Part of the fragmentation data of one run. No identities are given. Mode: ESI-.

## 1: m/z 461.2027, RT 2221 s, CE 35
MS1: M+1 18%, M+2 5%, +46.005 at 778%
293.0627:100 233.1631:27 443.2154:18 263.1747:15 148.9483:11 191.0702:11 299.2795:4 367.2109:3 160.8734:3 329.0693:2

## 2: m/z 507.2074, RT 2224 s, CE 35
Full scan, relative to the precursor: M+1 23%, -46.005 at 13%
461.2663:100

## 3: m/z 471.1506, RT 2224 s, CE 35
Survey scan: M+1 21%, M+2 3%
263.2120:100 427.2877:13 425.3551:9 424.7049:6 383.3253:4 453.2923:3 367.2583:3

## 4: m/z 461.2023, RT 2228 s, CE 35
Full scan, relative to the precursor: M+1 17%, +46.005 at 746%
293.0865:100 233.0011:23 190.9668:14 443.3411:8 148.9698:7 160.9146:4 263.2001:2 329.1298:2 415.0836:2

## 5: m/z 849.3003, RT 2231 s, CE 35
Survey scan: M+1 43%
828.3663:100 829.5583:65 830.5349:18 805.2468:12 802.8827:9 447.2549:7 509.3505:6 626.0380:6 344.6951:6 523.0679:6 657.0335:5 469.2233:5 796.6025:5 831.2968:5 397.0251:4 350.1086:4 839.6648:4 566.2327:4

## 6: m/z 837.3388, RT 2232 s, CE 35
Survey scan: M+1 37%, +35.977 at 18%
704.2892:100 793.3222:63 818.4069:54 390.8606:53 792.2314:50 705.3936:39 401.3518:36 389.1701:28 819.3284:27 483.4420:26 434.8362:26 579.7614:26 649.7386:22 571.4298:20 659.4876:20 656.0261:19 690.6133:18 532.3518:18

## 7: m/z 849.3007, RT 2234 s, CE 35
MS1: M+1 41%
828.3644:100 829.4363:87 525.0535:13 830.3268:9 812.5041:8 771.5112:8 717.7347:8 557.4121:7 533.1799:7 776.6780:7 712.1880:6 763.4905:6 579.4588:5 805.2357:5 503.3402:5 673.2898:5 325.9828:5 541.1370:5

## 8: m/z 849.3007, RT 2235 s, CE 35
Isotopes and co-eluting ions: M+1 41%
830.3376:100 729.3621:84 829.3334:82 702.4361:64 806.3699:58 401.4142:57 448.4950:48 610.1765:33 718.5651:32 442.3085:32 690.2742:32 508.4390:29 832.1511:25 391.4554:23 764.6155:23 813.1102:23 509.1296:22 667.3027:22

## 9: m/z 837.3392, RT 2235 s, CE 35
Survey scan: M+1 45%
704.4766:100 435.1215:95 792.4152:92 361.2034:76 807.6691:61 391.3142:59 794.2750:58 389.2603:50 819.1875:40 423.8368:39 652.4347:38 793.4016:36 721.3568:33 348.1793:31 433.1611:29 690.1860:27 416.1936:26 566.2830:26

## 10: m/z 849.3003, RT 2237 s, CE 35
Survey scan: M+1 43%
828.2852:100 829.3962:67 830.3794:13 805.2438:10 804.1620:8 717.7241:8 463.5390:7 593.0698:7 330.3782:6 355.1550:5 579.3219:5 475.4365:5 581.3894:5 525.2902:5 686.2168:5 466.4858:5 501.3417:5 460.2186:4

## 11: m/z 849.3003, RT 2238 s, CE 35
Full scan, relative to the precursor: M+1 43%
832.3359:100 829.5480:99 448.0693:62 508.2056:60 687.5147:57 345.1311:52 830.4673:52 806.6915:46 625.1519:46 659.7234:46 640.3076:30 819.6771:30 425.3234:27 686.5704:26 702.2990:26 490.1108:25 717.8198:24 831.2454:21

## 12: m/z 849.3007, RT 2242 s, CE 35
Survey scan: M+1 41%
806.5904:100 829.6702:74 788.6819:71 715.4998:67 759.1923:63 658.4016:62 803.8171:52 830.5491:51 831.4557:49 805.3851:45 630.4418:45 580.2476:44 526.3075:42 721.4962:38 826.8920:37 718.5218:34 539.4579:32 475.4041:30

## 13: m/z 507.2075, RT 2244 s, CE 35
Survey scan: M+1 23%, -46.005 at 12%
461.2556:100

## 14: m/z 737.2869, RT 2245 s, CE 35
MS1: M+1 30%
335.0742:100 410.9804:35 510.7740:32 719.5797:29 619.4807:26 684.4402:24 575.1940:22 706.2386:22 693.6384:22 355.2717:21 519.3988:19 573.3697:18 333.0610:17 637.3907:16 336.8994:16 353.1263:15 639.2742:15 564.2023:14

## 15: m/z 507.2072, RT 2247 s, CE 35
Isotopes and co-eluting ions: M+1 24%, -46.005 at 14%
461.3040:100

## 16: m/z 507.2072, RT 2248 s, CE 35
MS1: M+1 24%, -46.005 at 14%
463.2936:100 465.3585:15 462.3501:9

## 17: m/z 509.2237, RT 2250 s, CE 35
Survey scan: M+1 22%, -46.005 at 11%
463.2903:100 462.5659:12 465.2373:12

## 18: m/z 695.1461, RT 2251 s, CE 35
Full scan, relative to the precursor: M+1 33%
651.2479:100 489.2816:26 531.2745:4

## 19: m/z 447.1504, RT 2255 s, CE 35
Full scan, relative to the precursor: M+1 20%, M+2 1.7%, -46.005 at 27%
401.1953:100 285.1454:3 283.0207:2

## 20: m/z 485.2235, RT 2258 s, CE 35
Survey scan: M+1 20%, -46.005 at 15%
439.2892:100

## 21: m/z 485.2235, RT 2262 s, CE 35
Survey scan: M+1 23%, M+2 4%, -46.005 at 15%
439.2916:100

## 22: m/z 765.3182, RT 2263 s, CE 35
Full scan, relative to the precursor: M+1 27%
719.2533:100 325.2446:29 603.3268:18 721.3325:17 563.4773:12 747.5300:8 447.2458:6 585.4733:6 746.2841:5 678.9116:5 584.1278:5 675.2303:4 633.2158:4 559.5917:3 399.3222:3 401.1526:3 438.3612:3 602.2302:3

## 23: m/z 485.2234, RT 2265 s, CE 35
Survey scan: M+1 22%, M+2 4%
439.3026:100

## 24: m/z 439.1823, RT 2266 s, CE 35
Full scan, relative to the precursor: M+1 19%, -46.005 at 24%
393.2314:100 307.1962:27 161.0072:2

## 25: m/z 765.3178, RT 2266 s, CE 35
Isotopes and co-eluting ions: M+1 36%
719.1237:100 721.3259:45 603.4445:24 325.3002:15 705.2855:14 438.4786:11 747.0040:10 650.2581:10 742.9010:10 720.3533:10 447.2718:8 674.5941:8 647.4238:7 633.1922:7 627.2965:6 439.2549:6 723.5464:6 675.3023:6

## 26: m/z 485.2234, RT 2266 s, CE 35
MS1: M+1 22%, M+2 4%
440.2944:100 439.2915:43 272.1387:3

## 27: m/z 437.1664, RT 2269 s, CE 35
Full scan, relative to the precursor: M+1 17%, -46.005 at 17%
391.2404:100 419.2541:99 377.1894:87 175.0391:46 319.3455:32 173.0205:25 401.1768:23 215.2346:14 305.2874:14 156.9474:12 160.9661:9 293.0515:7 191.2231:6 392.3936:5 356.9242:5 167.1390:4 201.1400:4 198.9093:4

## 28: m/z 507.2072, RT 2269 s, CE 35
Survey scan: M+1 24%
461.2506:100 489.2622:8 447.3480:4 175.0340:3 471.3946:2

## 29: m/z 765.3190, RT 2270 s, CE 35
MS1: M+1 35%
719.1883:100 721.4418:56 325.0740:28 437.3046:26 603.4568:25 747.4419:23 565.5637:23 674.8691:18 633.1650:18 647.3735:17 438.4251:16 563.7709:15 678.7190:13 720.4532:12 602.3451:11 677.3395:10 663.3699:9 564.5043:8

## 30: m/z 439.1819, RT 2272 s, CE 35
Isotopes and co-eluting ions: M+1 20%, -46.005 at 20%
393.2070:100 307.2031:10

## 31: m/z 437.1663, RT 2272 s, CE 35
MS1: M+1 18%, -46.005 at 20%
419.2549:100 377.2050:78 391.0995:75 401.2494:33 175.0020:31 172.9907:27 390.2165:15 214.8417:15 305.3224:14 157.0287:13 375.4456:8 149.0118:6 361.1538:6 319.2755:6 240.9378:6 337.1663:4 260.9810:4 335.2585:4

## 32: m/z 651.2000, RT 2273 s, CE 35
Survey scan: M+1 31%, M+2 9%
489.2073:100 285.0759:55 531.2032:16 447.2490:16 327.1552:8 446.1377:6

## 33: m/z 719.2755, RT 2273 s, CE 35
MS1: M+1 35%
659.2744:100 701.5999:42 437.3524:34 513.6505:28 397.4039:23 577.2460:22 431.9152:20 556.9428:18 675.5391:17 699.5925:16 451.2210:16 466.2438:16 604.3787:16 389.6668:14 487.2218:11 413.0468:11 288.1844:10 700.3106:10

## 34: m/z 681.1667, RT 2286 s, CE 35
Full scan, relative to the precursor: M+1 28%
519.1711:100 315.1064:62 477.1935:16 561.2938:9 357.1844:6 476.3284:6 300.1589:4

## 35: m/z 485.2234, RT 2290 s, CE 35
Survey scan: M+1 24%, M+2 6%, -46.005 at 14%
439.2969:100

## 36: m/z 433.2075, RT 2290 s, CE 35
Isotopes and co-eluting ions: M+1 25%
387.1401:100 178.9569:69 386.3985:29 271.1932:23 180.0687:16 161.0042:15 415.3497:12 369.1688:10 346.0262:8 301.1844:5 225.0913:4 253.3048:4 414.4199:4 397.0846:3 148.9458:3 389.1305:3 300.1236:3 351.3784:3

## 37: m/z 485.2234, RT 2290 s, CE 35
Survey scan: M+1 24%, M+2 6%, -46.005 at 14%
439.2988:100 440.2564:37

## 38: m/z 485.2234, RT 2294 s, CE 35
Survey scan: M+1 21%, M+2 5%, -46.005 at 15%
439.2919:100

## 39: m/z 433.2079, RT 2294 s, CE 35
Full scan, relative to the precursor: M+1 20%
386.9682:100 178.9282:28 270.9842:17 180.1068:7 397.1521:6 235.2581:4 375.0544:4 225.0913:3 389.3719:3 347.3523:3 385.1487:3 143.0340:2 388.1120:2

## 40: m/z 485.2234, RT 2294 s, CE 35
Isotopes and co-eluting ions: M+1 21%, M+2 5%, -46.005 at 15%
440.2782:100 439.3072:79

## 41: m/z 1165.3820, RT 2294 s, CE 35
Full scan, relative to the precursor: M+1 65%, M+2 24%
917.1635:100 778.1174:75 1146.5488:43 520.1399:41 1116.5593:26

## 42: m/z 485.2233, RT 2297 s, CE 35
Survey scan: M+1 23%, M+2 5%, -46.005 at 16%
439.2591:100

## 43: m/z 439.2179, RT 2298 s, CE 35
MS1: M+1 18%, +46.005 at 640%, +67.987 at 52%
307.1934:100 161.0190:15 393.2380:3 293.1572:3 233.1427:3 158.9763:2

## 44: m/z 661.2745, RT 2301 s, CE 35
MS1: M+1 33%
497.4177:100 499.2225:88 471.4019:83 427.1501:68 625.4797:63 587.3633:51 585.5939:43 331.0096:41 643.1404:20 435.2339:17

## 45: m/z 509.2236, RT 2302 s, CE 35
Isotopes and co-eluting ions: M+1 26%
463.2283:100 347.3107:3

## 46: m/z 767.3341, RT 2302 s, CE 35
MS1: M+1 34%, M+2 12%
327.1972:100 723.0441:23 651.3251:19 605.2501:14 749.4457:12 591.3754:7 681.3541:6 663.4914:6 335.3214:4 242.9193:4 304.9793:4 497.1252:4 646.2159:4 602.9388:3 429.6509:3 545.2629:3 667.3002:3 548.3931:3

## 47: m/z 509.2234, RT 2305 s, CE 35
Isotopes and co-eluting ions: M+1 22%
463.2787:100 491.2648:2

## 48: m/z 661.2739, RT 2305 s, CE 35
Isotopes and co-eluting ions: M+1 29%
617.2458:100 345.3760:47 643.5334:38 574.5439:33 619.5712:28 573.3269:27 497.4194:25 417.3481:22 575.3328:19 532.4174:18 599.4399:16 409.1292:15 427.4312:15 461.1396:13 499.4319:12 211.1963:11 485.5354:11 511.6736:11

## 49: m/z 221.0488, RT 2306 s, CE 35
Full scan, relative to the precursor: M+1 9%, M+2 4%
120.9549:100

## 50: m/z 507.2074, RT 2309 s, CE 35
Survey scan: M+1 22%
461.2093:100 489.3100:12 447.4352:7 335.1326:6 174.9407:3 303.0045:3 471.3751:3 337.2805:3 488.1655:2 446.8077:2

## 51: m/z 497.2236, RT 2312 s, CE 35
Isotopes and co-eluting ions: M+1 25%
479.1657:100 321.2872:94 437.3163:57 451.3477:46 175.0753:31 461.2918:22 156.9113:19 417.3696:17 160.9842:11 275.0244:11 379.3184:9 316.3606:8 291.0474:7 397.1252:7 453.2986:7 365.2557:5 454.2996:5 201.1547:4

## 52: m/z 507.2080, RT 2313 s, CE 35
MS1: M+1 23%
461.3247:100 489.3531:8 335.1310:5 447.2269:4 174.9770:2

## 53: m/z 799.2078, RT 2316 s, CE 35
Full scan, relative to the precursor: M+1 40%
299.1116:100 623.3282:67 284.0703:11 298.0959:11 341.2245:11 313.1221:10 283.0113:8 255.1790:7 240.0772:6 605.3217:6 485.3662:5 239.0435:4 295.1870:4 353.2820:3 371.1911:3 673.2655:2 731.4489:2 355.2033:2

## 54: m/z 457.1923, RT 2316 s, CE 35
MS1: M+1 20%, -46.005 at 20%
411.2165:100

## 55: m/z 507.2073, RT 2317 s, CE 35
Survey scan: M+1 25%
461.2649:100 335.1912:10 489.4330:9 447.1807:6 175.0481:3

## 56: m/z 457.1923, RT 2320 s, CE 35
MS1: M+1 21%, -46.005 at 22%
411.2289:100

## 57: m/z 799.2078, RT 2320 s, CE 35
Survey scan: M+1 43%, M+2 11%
299.1009:100 623.2562:73 341.1116:12 313.2354:12 298.2784:11 284.1078:10 283.0948:9 240.0768:7 255.2106:6 605.2477:4 294.9566:4 239.0675:4 485.2316:3 297.1515:3 731.2995:3 397.1597:2 371.1228:2 256.1988:2

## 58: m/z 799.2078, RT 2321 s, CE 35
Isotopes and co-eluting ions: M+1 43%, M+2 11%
299.1130:100 623.2388:72 624.3332:20 284.0556:15 300.0905:15 313.1187:10 341.1869:9 298.2512:9 283.0992:8 255.0748:7 240.0846:6 605.3127:5 238.9881:4 485.1812:4 285.1385:3 353.2534:2 731.3190:2 397.1134:2

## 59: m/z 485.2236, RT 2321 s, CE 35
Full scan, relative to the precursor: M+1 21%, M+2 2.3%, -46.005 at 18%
439.2859:100

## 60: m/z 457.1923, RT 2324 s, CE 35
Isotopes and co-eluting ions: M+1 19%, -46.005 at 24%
411.2511:100

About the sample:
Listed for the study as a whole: Petroselinum crispum, blank sample
Mass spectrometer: LTQ-FT (Thermo Fisher Scientific)
Run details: treatment: cultivation shelf grown; tissue: shoot; organism: Petroselinum crispum; cultivar: Paramount
Project: LC-MS analysis of parsley
Accession: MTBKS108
